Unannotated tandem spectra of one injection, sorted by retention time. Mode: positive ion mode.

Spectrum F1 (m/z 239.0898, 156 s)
239.0912 100
211.0755 21
181.0826 15
137.0597 13
163.0052 11
220.0715 11
189.2097 11
179.1042 10
192.1062 10
193.0719 10
203.0574 9
223.1218 9
123.0446 9
169.0436 9
205.0885 9
99.0494 8
124.9929 8
216.0819 8

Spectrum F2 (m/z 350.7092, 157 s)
202.1084 100
350.7068 84
243.1481 68
216.1217 64
250.1553 46
320.1052 44
203.1122 39
123.1159 32
145.0458 30
108.9691 20
349.1849 20
253.0385 19
294.1529 17
341.2372 17
99.0426 16
216.9775 16
163.0829 16
282.7792 15

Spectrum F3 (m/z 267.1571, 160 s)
267.1586 100
249.1112 7
123.1174 6
202.1081 6
121.0663 4
189.9849 4
257.0757 4
265.1599 4
98.9878 4
132.0489 4
234.1835 4
253.0931 4
259.1191 4
115.0556 3
234.0680 3
215.0077 3
215.0526 3
251.8053 3

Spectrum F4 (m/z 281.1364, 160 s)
281.1351 100
275.0905 13
251.1264 11
205.0906 9
179.0716 7
203.1898 7
256.0536 7
97.0655 7
250.1044 7
179.9874 6
277.1971 6
150.0362 6
95.0833 6
121.0311 6
181.1408 6
86.1015 6
215.0290 5
105.0350 5

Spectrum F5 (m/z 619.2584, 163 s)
619.2559 100
337.1162 20
540.0081 16
331.9504 15
186.9667 14
307.1522 14
496.1559 13
354.1728 12
296.1221 12
393.9653 12
249.1459 11
395.9626 11
185.1313 11
269.1757 11
474.1281 11
596.1204 11
151.0428 10
245.9391 10

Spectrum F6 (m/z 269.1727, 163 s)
269.1715 100
250.1155 9
249.1123 6
267.1532 6
93.0719 6
246.9974 6
264.2446 5
204.0016 5
233.1506 5
250.0293 5
172.8063 4
251.1602 4
115.0535 4
245.1436 4
251.0972 3
112.0500 3
194.1707 3
144.8768 3

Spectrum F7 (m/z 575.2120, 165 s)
575.2135 100
485.0677 14
337.0995 10
572.3283 10
255.1067 7
387.0724 7
573.3212 7
321.1500 7
133.0887 6
262.0332 6
528.1882 6
553.0043 6
246.1726 6
285.0680 6
326.1577 6
205.0730 6
371.1002 6
413.1120 6

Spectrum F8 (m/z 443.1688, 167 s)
443.1711 100
229.1534 7
441.2170 5
441.1779 3
405.2204 3
314.1230 3
435.2409 2
441.1368 2
233.1477 2
425.0421 2
169.0773 2
328.1069 2
351.0945 2
353.7025 2
295.0897 2
147.1094 2
346.1995 2
159.0792 2

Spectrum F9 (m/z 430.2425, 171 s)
430.2449 100
216.1236 79
123.1182 14
159.0638 14
217.1259 10
195.1205 7
428.2714 7
242.1400 6
218.1375 6
176.0914 6
324.1082 5
366.1785 5
205.1037 5
329.1263 5
394.0848 5
413.2802 5
221.0128 5
382.1914 5

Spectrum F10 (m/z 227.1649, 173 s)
209.1541 100
127.1128 71
227.1629 60
191.1437 39
151.1120 34
109.1023 31
123.0790 30
125.0964 26
167.1453 14
127.0753 13
133.1025 13
121.1018 12
99.0448 11
169.1248 11
210.1572 11
153.0918 10
99.0786 9
149.1316 9

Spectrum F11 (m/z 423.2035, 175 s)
167.0704 100
168.0741 22
163.0713 10
193.0854 10
233.1190 10
177.0910 8
355.1517 7
405.1945 7
219.0658 6
262.1714 6
289.1414 6
240.2224 6
263.1202 6
237.0485 5
413.6660 5
180.0869 5
277.0439 5
348.1595 5

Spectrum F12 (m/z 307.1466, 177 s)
307.1508 100
211.0730 17
245.0823 12
305.1360 10
83.0505 9
249.1234 9
154.0650 8
198.0453 8
182.1322 7
200.0567 7
178.0495 7
223.0414 7
249.0708 7
247.0757 7
229.0967 7
123.1138 6
186.9847 6
191.9340 6

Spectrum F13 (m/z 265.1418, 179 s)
265.1416 100
205.0872 4
234.1128 3
200.9841 3
229.1252 3
167.0452 3
181.0936 3
207.0919 3
159.0866 2
162.9149 2
218.0898 2
205.0036 2
245.0728 2
180.0732 2
209.1131 2
140.0531 2
227.0592 2
170.1027 2

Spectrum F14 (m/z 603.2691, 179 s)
415.1638 100
263.0811 51
245.0700 34
416.1699 17
227.0591 14
433.1712 5
264.0863 5
417.1725 5
281.0917 4
246.0715 4
209.0509 3

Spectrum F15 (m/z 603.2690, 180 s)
415.1642 100
263.0811 60
245.0702 25
416.1665 15
227.0596 15
433.1692 7
281.0916 7
264.0831 7
417.1664 4
209.0502 3
246.0719 3
228.0651 3

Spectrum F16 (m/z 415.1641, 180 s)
415.1640 100
263.0807 79
245.0693 56
227.0578 25
281.0921 17
264.0813 14
86.1007 11
246.0762 11
228.0644 9
233.0792 8
153.0217 6
99.0453 6
211.0954 5
413.1353 5
209.0468 5
398.2013 5
265.0893 4
243.0521 4

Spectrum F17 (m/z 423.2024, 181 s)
167.0695 100
163.0794 21
168.0744 20
355.1593 19
387.1774 17
423.2027 15
405.1896 12
193.0845 8
233.1208 8
421.1678 7
235.1273 7
207.0974 7
263.0879 7
136.0798 7
294.1832 6
145.0667 6
195.1011 5
285.0684 5

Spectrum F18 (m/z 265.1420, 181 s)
265.1409 100
209.1192 9
246.1518 7
249.1081 7
249.1479 4
134.0256 4
256.1347 2
143.0939 2
107.0845 2
115.0750 2
125.1016 2
188.0787 2
238.9164 2
123.0826 1
185.0962 1
107.0476 1
190.0646 1
161.9872 1

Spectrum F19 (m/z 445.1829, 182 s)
445.1859 100
265.1293 13
132.1005 8
337.1045 7
311.1358 6
443.2264 6
133.0838 6
426.0053 5
314.6852 5
295.1211 5
213.9753 5
302.0956 5
379.1744 5
379.1166 5
187.0747 4
220.9976 4
225.1106 4
234.9327 4

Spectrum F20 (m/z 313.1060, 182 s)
149.0594 100
249.0889 19
225.0900 11
289.0694 11
282.8074 10
263.0767 9
245.0569 9
250.0927 8
311.2426 8
262.0854 8
295.1971 8
191.1008 7
107.0473 7
133.0650 7
253.0997 6
120.0783 6
133.1007 6
220.1046 6

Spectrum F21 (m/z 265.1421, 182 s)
265.1423 100
249.1128 4
107.0474 3
131.0871 2
209.1168 2
191.1120 2
240.0349 2
200.0641 2
249.1428 2
145.0521 1
201.1025 1
207.1255 1
149.0940 1
177.0466 1
205.0787 1
142.1690 1
221.0009 1
99.0733 1

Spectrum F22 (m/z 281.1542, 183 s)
107.0488 100
268.0972 74
188.1140 30
148.0866 28
133.0653 25
147.0848 24
145.0640 22
225.0550 19
129.0621 13
212.0857 12
106.0393 11
107.0846 11
221.0769 11
243.0531 11
247.1822 11
257.1353 11
126.9884 10
253.1541 10

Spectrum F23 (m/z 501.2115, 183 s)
501.2107 100
499.2429 9
479.0916 7
462.2761 7
107.0491 7
498.2511 6
309.1087 6
200.0724 6
219.0612 5
83.0119 5
221.0872 5
245.0751 5
375.0949 5
210.0886 5
280.1090 5
365.1960 5
388.1772 5
480.2458 5

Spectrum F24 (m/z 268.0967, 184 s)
181.0596 100
193.0850 90
114.9758 81
221.1093 79
228.1809 75
185.0242 73
198.0568 71
252.0969 71
205.1273 67
233.1197 67
228.1420 62
203.0587 60
217.0772 60
134.9909 56
149.1359 56
203.0937 54
245.0658 54
249.1040 54

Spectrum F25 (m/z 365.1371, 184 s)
365.1336 100
363.1476 11
184.1228 7
192.1335 6
319.1185 6
122.0903 6
246.1173 6
136.0723 5
207.0689 5
245.1122 5
134.0612 5
243.1255 5
157.1271 5
163.0204 5
302.2259 5
263.1781 5
337.0863 5
161.0556 4

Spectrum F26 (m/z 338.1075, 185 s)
338.1085 100
182.0811 69
164.0702 40
136.0777 27
336.1414 23
330.2159 15
336.1829 15
124.0728 12
303.1648 12
183.0481 12
199.0338 12
126.0934 11
166.0346 11
259.0528 11
167.1134 11
127.0325 11
225.1411 11
305.3450 11

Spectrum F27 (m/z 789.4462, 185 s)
789.4415 100
213.1295 6
785.5104 5
736.5187 4
463.0557 4
690.1912 4
739.1226 4
786.5010 4
787.5037 4
281.1213 4
444.0833 4
506.9655 4
591.0681 4
309.9998 4
410.7531 4
483.5419 4
229.1040 3
268.1110 3

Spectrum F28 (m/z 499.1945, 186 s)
499.1952 100
342.0456 11
497.2528 10
86.0986 10
297.9989 9
311.1471 9
386.1851 8
170.0974 8
313.1530 8
489.2482 8
166.0855 8
167.0670 8
496.2123 8
374.1346 7
446.1693 7
138.9827 7
287.1128 7
275.1799 7

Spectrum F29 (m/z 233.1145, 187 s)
233.1163 100
210.9282 8
117.0578 7
196.0692 7
165.0871 7
169.1011 7
163.0351 6
207.9404 6
207.0580 6
133.1048 5
139.0490 5
216.0663 5
223.0871 5
156.0718 5
105.0322 4
209.0303 4
211.9494 4
215.0267 4

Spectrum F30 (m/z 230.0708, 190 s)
230.0710 100
105.0341 58
215.0233 38
197.0130 17
149.0610 15
150.0636 15
179.0020 8
181.0392 7
163.0287 6
225.0634 6
106.0373 5
216.0279 5
207.0559 4
212.1022 4
95.0509 3
198.0148 2
160.9891 2
77.0390 2

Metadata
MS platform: maXis
Sample: run type: blank
Data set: Danone fermentation study
Keywords: fecal, fermentation, fermented foods
